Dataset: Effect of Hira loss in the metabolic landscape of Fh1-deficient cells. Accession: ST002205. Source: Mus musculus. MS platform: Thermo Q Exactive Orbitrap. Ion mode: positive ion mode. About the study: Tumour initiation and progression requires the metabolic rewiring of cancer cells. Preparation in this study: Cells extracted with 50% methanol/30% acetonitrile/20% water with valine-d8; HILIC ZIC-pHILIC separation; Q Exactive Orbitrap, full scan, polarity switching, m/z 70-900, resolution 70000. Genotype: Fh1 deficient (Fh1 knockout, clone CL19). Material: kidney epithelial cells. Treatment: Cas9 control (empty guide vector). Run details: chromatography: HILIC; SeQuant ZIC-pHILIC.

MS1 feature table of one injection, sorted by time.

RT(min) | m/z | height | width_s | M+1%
16.47 | 158.165 | 3.3e5 | 33 | -
16.47 | 129.102 | 2.3e5 | 52 | -
16.47 | 447.159 | 2.1e5 | 26 | -
16.49 | 328.011 | 1.8e6 | 332 | -
16.49 | 339.620 | 4.5e5 | 24 | -
16.49 | 617.822 | 3.3e5 | 11 | -
16.49 | 147.162 | 2.1e5 | 15 | -
16.51 | 461.138 | 4.0e5 | 19 | -
16.51 | 406.188 | 3.4e5 | 51 | 43
16.51 | 421.173 | 3.1e5 | 20 | -
16.53 | 617.947 | 3.1e5 | 12 | -
16.53 | 139.050 | 2.8e5 | 7 | -
16.53 | 462.145 | 2.0e5 | 36 | -
16.55 | 656.251 | 5.6e5 | 20 | 28
16.55 | 446.167 | 5.2e5 | 26 | -
16.57 | 344.034 | 8.0e5 | 264 | -
16.59 | 89.107 | 2.0e6 | 26 | 8
16.59 | 90.091 | 1.8e6 | 21 | -
16.59 | 72.081 | 1.6e6 | 32 | -
16.59 | 102.128 | 1.5e6 | 13 | -
16.59 | 88.112 | 7.4e5 | 260 | -
16.59 | 126.055 | 7.2e5 | 266 | -
16.59 | 98.983 | 6.4e5 | 15 | -
16.59 | 128.082 | 2.8e5 | 73 | -
16.59 | 86.096 | 2.8e5 | 6 | -
16.59 | 97.040 | 2.6e5 | 9 | -
16.59 | 141.113 | 2.6e5 | 45 | -
16.59 | 212.075 | 2.2e5 | 12 | -
16.59 | 831.191 | 2.2e5 | 4 | -
16.59 | 87.044 | 2.1e5 | 11 | -
16.61 | 124.087 | 2.3e6 | 26 | -
16.61 | 618.072 | 2.8e5 | 8 | -
16.61 | 236.081 | 2.1e5 | 19 | -
16.61 | 254.994 | 2.0e5 | 29 | -
16.62 | 143.040 | 3.2e5 | 68 | -
16.64 | 90.091 | 1.3e6 | 8 | -
16.64 | 139.050 | 2.3e5 | 5 | -
16.66 | 405.199 | 1.3e6 | 55 | 25
16.68 | 275.103 | 7.5e5 | 55 | 13
16.70 | 215.125 | 1.1e6 | 23 | -
16.70 | 142.948 | 8.1e5 | 10 | -
16.70 | 273.167 | 5.5e5 | 32 | -
16.70 | 128.945 | 4.5e5 | 9 | -
16.70 | 213.109 | 3.4e5 | 13 | -
16.70 | 257.136 | 3.2e5 | 7 | -
16.70 | 183.975 | 2.0e5 | 7 | -
16.72 | 164.930 | 1.2e6 | 10 | -
16.72 | 173.078 | 4.2e5 | 20 | -
16.72 | 204.922 | 3.3e5 | 8 | -
16.72 | 140.971 | 3.0e5 | 13 | -
16.72 | 201.110 | 2.2e5 | 6 | -
16.72 | 317.997 | 2.0e5 | 12 | -
16.74 | 226.904 | 7.5e5 | 16 | -
16.74 | 186.912 | 5.8e5 | 7 | -
16.74 | 243.120 | 3.1e5 | 10 | -
16.74 | 270.894 | 2.1e5 | 6 | -
16.76 | 101.071 | 1.9e6 | 15 | -
16.76 | 166.975 | 1.6e6 | 14 | -
16.76 | 252.025 | 1.1e6 | 14 | -
16.76 | 296.051 | 9.4e5 | 15 | -
16.76 | 266.897 | 4.1e5 | 17 | -
16.76 | 128.965 | 3.6e5 | 13 | -
16.76 | 136.087 | 3.1e5 | 31 | -
16.76 | 362.023 | 2.4e5 | 18 | -
16.76 | 297.085 | 2.1e5 | 12 | -
16.78 | 256.059 | 1.3e6 | 16 | 7
16.78 | 209.972 | 1.1e6 | 16 | -
16.78 | 348.990 | 8.5e5 | 17 | -
16.78 | 208.001 | 5.8e5 | 13 | -
16.78 | 168.938 | 5.0e5 | 5 | -
16.78 | 655.832 | 4.8e5 | 11 | -
16.78 | 771.782 | 3.3e5 | 8 | -
16.78 | 84.911 | 3.2e5 | 13 | -
16.78 | 171.099 | 2.9e5 | 6 | -
16.78 | 709.783 | 2.7e5 | 6 | -
16.78 | 637.795 | 2.0e5 | 8 | -
16.80 | 442.900 | 2.2e6 | 13 | -
16.80 | 309.203 | 1.6e6 | 22 | 27
16.80 | 128.947 | 1.4e6 | 16 | -
16.80 | 811.802 | 1.3e6 | 8 | -
16.80 | 674.838 | 1.3e6 | 8 | -
16.80 | 253.059 | 1.3e6 | 16 | -
16.80 | 842.802 | 1.2e6 | 7 | -
16.80 | 643.838 | 1.1e6 | 8 | -
16.80 | 185.115 | 8.0e5 | 16 | -
16.80 | 234.930 | 7.8e5 | 14 | -
16.80 | 780.802 | 7.7e5 | 9 | -
16.80 | 350.987 | 7.6e5 | 18 | -
16.80 | 663.847 | 6.6e5 | 5 | -
16.80 | 128.961 | 6.5e5 | 14 | -
16.80 | 717.832 | 6.4e5 | 10 | 43
16.80 | 873.803 | 6.1e5 | 5 | -
16.80 | 581.838 | 5.6e5 | 8 | -
16.80 | 623.829 | 5.5e5 | 8 | -
16.80 | 789.820 | 5.5e5 | 11 | -
16.80 | 168.953 | 5.4e5 | 16 | -
16.80 | 707.811 | 5.3e5 | 9 | -
16.80 | 831.812 | 5.3e5 | 5 | -
16.80 | 590.856 | 4.8e5 | 8 | -
16.80 | 621.856 | 4.4e5 | 7 | -
16.80 | 603.820 | 4.1e5 | 7 | -
16.80 | 274.925 | 4.1e5 | 9 | -
16.80 | 559.856 | 3.9e5 | 7 | -
16.80 | 770.312 | 3.5e5 | 8 | -
16.80 | 199.094 | 3.4e5 | 15 | -
16.80 | 729.792 | 3.3e5 | 7 | -
16.80 | 292.921 | 3.2e5 | 13 | -
16.80 | 254.932 | 2.9e5 | 11 | -
16.80 | 739.312 | 2.3e5 | 6 | -
16.80 | 854.294 | 2.2e5 | 6 | -
16.80 | 717.330 | 2.0e5 | 7 | -
16.82 | 778.829 | 2.2e6 | 11 | 13
16.82 | 758.820 | 1.5e6 | 8 | -
16.82 | 760.793 | 1.4e6 | 8 | -
16.82 | 769.811 | 1.2e6 | 9 | -
16.82 | 862.811 | 1.0e6 | 11 | -
16.82 | 698.765 | 7.7e5 | 9 | -
16.82 | 601.846 | 7.5e5 | 8 | -
16.82 | 696.820 | 7.5e5 | 9 | -
16.82 | 665.820 | 6.6e5 | 8 | -
16.82 | 833.784 | 6.2e5 | 9 | -
16.82 | 791.793 | 5.9e5 | 7 | -
16.82 | 147.998 | 5.8e5 | 17 | -
16.82 | 718.801 | 5.3e5 | 6 | -
16.82 | 634.820 | 5.2e5 | 8 | -
16.82 | 128.937 | 4.2e5 | 10 | -
16.82 | 645.811 | 3.9e5 | 6 | -
16.82 | 705.838 | 3.7e5 | 8 | -
16.82 | 79.724 | 3.3e5 | 13 | -
16.82 | 168.940 | 3.3e5 | 13 | -
16.82 | 332.868 | 2.2e5 | 10 | -
16.82 | 460.841 | 2.1e5 | 7 | -
16.82 | 352.984 | 2.1e5 | 16 | -
16.82 | 824.765 | 2.0e5 | 8 | -
16.84 | 698.792 | 2.3e6 | 10 | 11
16.84 | 822.793 | 2.3e6 | 10 | 13
16.84 | 658.774 | 2.3e6 | 10 | 5
16.84 | 354.895 | 2.0e6 | 10 | -
16.84 | 720.774 | 1.4e6 | 10 | -
16.84 | 782.774 | 1.3e6 | 10 | -
16.84 | 685.829 | 1.1e6 | 8 | -
16.84 | 727.820 | 1.1e6 | 8 | -
16.84 | 102.974 | 1.1e6 | 11 | -
16.84 | 764.738 | 9.9e5 | 10 | -
16.84 | 804.757 | 9.8e5 | 10 | -
16.84 | 853.793 | 9.2e5 | 8 | -
16.84 | 844.774 | 7.8e5 | 9 | -
16.84 | 742.756 | 7.2e5 | 10 | -
16.84 | 104.008 | 7.1e5 | 16 | -
16.84 | 864.783 | 7.0e5 | 8 | -
16.84 | 826.738 | 6.0e5 | 9 | -
16.84 | 612.837 | 5.8e5 | 9 | -
16.84 | 895.784 | 5.7e5 | 8 | -
16.84 | 749.802 | 5.4e5 | 7 | -
16.84 | 541.820 | 4.7e5 | 7 | -
16.84 | 687.802 | 3.7e5 | 8 | -
16.84 | 802.783 | 3.7e5 | 7 | -
16.84 | 302.905 | 3.6e5 | 10 | -
16.84 | 812.303 | 3.5e5 | 7 | -
16.84 | 656.801 | 3.2e5 | 10 | -
16.84 | 227.125 | 2.8e5 | 17 | -
16.84 | 550.838 | 2.7e5 | 7 | -
16.84 | 583.810 | 2.7e5 | 7 | -
16.84 | 843.302 | 2.4e5 | 5 | -
16.84 | 740.784 | 2.1e5 | 7 | -
16.84 | 781.303 | 2.1e5 | 7 | -
16.86 | 398.885 | 1.3e6 | 11 | -
16.86 | 747.829 | 5.2e5 | 8 | -
16.86 | 186.957 | 4.7e5 | 14 | -
16.86 | 248.931 | 4.2e5 | 9 | -
16.86 | 539.847 | 3.9e5 | 8 | -
16.86 | 813.774 | 2.9e5 | 5 | -
16.86 | 656.833 | 2.7e5 | 10 | -
16.86 | 561.829 | 2.7e5 | 7 | -
16.86 | 85.219 | 2.6e5 | 11 | -
16.86 | 497.856 | 2.3e5 | 9 | -
16.88 | 169.980 | 1.3e6 | 15 | -
16.88 | 157.083 | 1.0e6 | 21 | -
16.88 | 234.927 | 5.2e5 | 13 | -
16.88 | 142.967 | 3.6e5 | 9 | -
16.88 | 84.963 | 3.1e5 | 5 | -
16.88 | 759.322 | 2.5e5 | 10 | -
16.88 | 84.081 | 2.4e5 | 13 | -
16.88 | 74.228 | 2.3e5 | 11 | -
16.88 | 122.096 | 2.2e5 | 8 | -
16.89 | 229.141 | 9.7e5 | 27 | -
16.89 | 466.887 | 5.0e5 | 14 | -
16.89 | 317.916 | 2.7e5 | 9 | -
16.89 | 87.977 | 2.0e5 | 9 | -
16.91 | 754.785 | 6.8e5 | 6 | -
16.91 | 710.821 | 6.2e5 | 8 | -
16.91 | 630.783 | 5.2e5 | 7 | -
16.91 | 736.747 | 2.7e5 | 3 | -
16.91 | 819.788 | 2.6e5 | 3 | -
16.91 | 213.109 | 2.5e5 | 15 | -
16.93 | 462.819 | 2.1e6 | 8 | -
16.93 | 542.857 | 2.1e6 | 8 | 9
16.93 | 564.838 | 1.9e6 | 7 | -
16.93 | 502.812 | 1.4e6 | 6 | -
16.93 | 586.820 | 1.2e6 | 8 | -
